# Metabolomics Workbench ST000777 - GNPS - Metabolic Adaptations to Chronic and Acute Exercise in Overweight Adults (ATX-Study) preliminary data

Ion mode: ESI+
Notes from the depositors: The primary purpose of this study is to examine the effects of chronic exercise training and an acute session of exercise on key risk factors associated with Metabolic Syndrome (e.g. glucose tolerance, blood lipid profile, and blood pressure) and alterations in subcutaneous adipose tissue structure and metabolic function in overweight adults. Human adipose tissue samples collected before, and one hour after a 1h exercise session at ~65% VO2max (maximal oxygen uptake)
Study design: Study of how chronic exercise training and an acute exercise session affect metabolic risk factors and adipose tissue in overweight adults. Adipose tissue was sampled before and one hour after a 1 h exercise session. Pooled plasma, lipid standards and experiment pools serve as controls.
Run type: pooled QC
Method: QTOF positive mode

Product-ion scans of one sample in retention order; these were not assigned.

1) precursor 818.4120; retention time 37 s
119.084 6
267.119 4
281.141 15
295.125 10
387.179 23
404.205 19
415.213 100
432.236 61
818.403 59

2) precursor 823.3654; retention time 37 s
409.162 29
437.193 100

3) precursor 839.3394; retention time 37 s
425.136 26
453.169 100
463.365 75
464.369 63
839.342 20

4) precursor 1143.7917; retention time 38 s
376.260 59
393.287 97
751.509 31
768.540 100
1143.794 31

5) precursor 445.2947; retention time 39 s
59.062 53
253.189 3
271.201 38
445.296 100

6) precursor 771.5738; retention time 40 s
376.261 49
377.261 100
378.264 80
379.269 38
393.283 24
394.274 8
394.291 36
395.292 62
396.293 28
398.233 7
398.246 6
437.211 4
583.376 5
711.309 5
754.517 21

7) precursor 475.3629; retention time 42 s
59.063 4
88.114 2
100.112 5
119.083 2
256.956 1
293.181 2
302.187 1
376.259 48
415.188 2
415.207 2
416.218 2
458.235 2
475.365 100

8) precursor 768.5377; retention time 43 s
376.260 100
393.287 52
415.225 3
453.170 12
454.172 11
751.485 5
751.509 4
751.541 2
768.543 32

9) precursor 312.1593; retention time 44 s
69.074 2
73.029 6
88.114 4
89.060 2
112.074 9
115.056 4
121.060 1
131.045 1
141.070 23
161.057 4
164.108 2
169.065 25
170.116 2
183.099 5
183.108 2
197.057 7
199.076 11
201.091 2
207.103 2
227.070 45
239.146 15
267.142 3
277.211 4
295.131 2
295.199 5
295.224 8
312.158 100

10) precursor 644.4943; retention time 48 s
88.111 1
133.080 1
133.101 1
230.245 8
230.253 1
346.017 9
422.178 1
459.273 7
459.287 9
627.401 2
644.494 100

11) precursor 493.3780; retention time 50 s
59.061 4
102.130 22
197.076 6
475.326 5
493.376 100

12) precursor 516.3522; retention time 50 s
184.079 2
277.216 6
481.397 11
516.349 100

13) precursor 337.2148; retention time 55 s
216.956 24
254.154 23
337.211 100

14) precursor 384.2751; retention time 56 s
88.109 11
227.134 11
233.211 6
255.117 32
349.284 7
367.215 4
384.271 100

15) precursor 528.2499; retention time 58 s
119.085 7
215.055 5
315.098 5
393.144 26
405.945 9
433.176 3
433.193 6
511.225 100
528.246 16

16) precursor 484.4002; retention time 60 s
95.085 7
175.145 10
291.234 17
317.248 18
403.358 89
413.349 10
424.158 5
431.343 54
431.366 58
449.366 89
466.381 5
467.371 49
467.385 100
484.401 75

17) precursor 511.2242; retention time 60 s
119.083 7
390.901 5
393.138 10
393.158 7
433.178 7
475.390 10
511.222 100

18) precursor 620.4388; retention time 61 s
89.059 1
133.080 5
191.102 3
233.188 3
277.210 3
603.218 12
603.390 6
603.420 16
620.438 100

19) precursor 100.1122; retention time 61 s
53.044 4
55.057 100
83.088 81
100.114 81

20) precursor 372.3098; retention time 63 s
59.063 8
59.072 1
60.083 3
73.032 4
85.030 7
89.068 3
100.116 2
355.112 23
355.204 2
372.311 100

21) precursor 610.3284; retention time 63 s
184.079 4
355.062 33
355.069 17
355.103 6
511.222 100

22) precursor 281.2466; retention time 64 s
65.042 6
84.084 7
98.977 24
100.978 18
123.027 14
127.085 6
149.023 78
150.028 100
151.030 91
159.044 10
160.005 10
161.011 3
207.087 33
221.055 4
239.143 12
281.243 23

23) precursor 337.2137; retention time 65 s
59.062 39
98.974 13
216.949 27
277.003 4
337.213 100

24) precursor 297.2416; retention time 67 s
57.072 5
121.034 5
142.107 12
149.022 100
149.044 3
150.015 9
150.029 35
205.085 14
206.091 35
280.164 71

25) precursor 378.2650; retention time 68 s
55.058 11
83.088 27
98.977 7
100.113 100
100.126 24
255.975 12
256.962 50
256.991 20
257.968 79
262.048 16
318.031 13

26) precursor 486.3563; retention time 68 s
88.114 9
433.378 57
469.389 98
486.359 100

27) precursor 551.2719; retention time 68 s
59.061 5
59.067 2
534.241 7
534.251 18
551.264 100

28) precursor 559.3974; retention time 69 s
500.223 22
500.242 8
559.398 100

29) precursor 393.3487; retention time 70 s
209.133 4
302.189 11
375.274 4
375.296 5
376.261 100
376.293 3
393.350 28

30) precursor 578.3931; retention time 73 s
184.074 19
502.326 9
520.339 100
578.391 19

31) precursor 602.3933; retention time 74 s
104.109 4
184.073 9
486.281 3
526.348 4
544.340 100
585.243 4
602.399 12

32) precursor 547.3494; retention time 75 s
126.004 3
184.074 15
184.089 3
185.076 20
186.080 10
486.206 2
488.234 2
529.330 2
530.186 5
547.355 100

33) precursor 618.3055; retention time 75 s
104.114 3
162.944 1
296.053 1
319.200 7
455.189 8
499.218 9
502.264 6
558.289 20
559.150 3
559.185 2
618.311 100

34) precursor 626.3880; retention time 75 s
104.105 3
184.078 4
461.194 4
507.250 4
544.330 8
566.294 4
568.342 100
591.462 4
609.478 4
626.390 5

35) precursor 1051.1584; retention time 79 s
104.109 1
184.074 1
386.061 1
483.238 1
502.331 1
503.342 1
520.341 7
521.338 1
521.359 1
534.354 1
542.322 5
558.297 2
567.331 1
800.472 1
958.562 1
974.533 1
997.566 1
1039.672 3
1039.709 1
1040.687 1
1051.161 100

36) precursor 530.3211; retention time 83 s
146.981 5
245.227 24
261.213 6
325.273 14
389.265 100
389.289 12
459.259 4
471.246 59
471.268 4
479.184 10
479.202 8
483.246 8
495.414 13
513.416 13
518.321 47

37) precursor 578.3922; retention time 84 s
184.073 10
502.329 6
518.321 4
520.340 100
578.394 15

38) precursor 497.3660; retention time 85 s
86.098 3
125.000 6
184.073 100
185.076 31
479.336 13

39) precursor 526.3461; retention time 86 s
104.110 1
161.018 1
287.250 1
385.274 6
405.940 1
409.342 1
423.242 6
449.267 6
467.275 43
508.272 2
508.287 2
509.403 2
518.329 5
526.350 100

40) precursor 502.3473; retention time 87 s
79.056 1
209.109 2
216.061 2
247.206 2
291.237 1
313.274 5
313.289 2
319.283 4
359.204 5
361.274 7
443.261 11
443.277 17
484.279 4
484.305 1
485.348 15
502.351 100
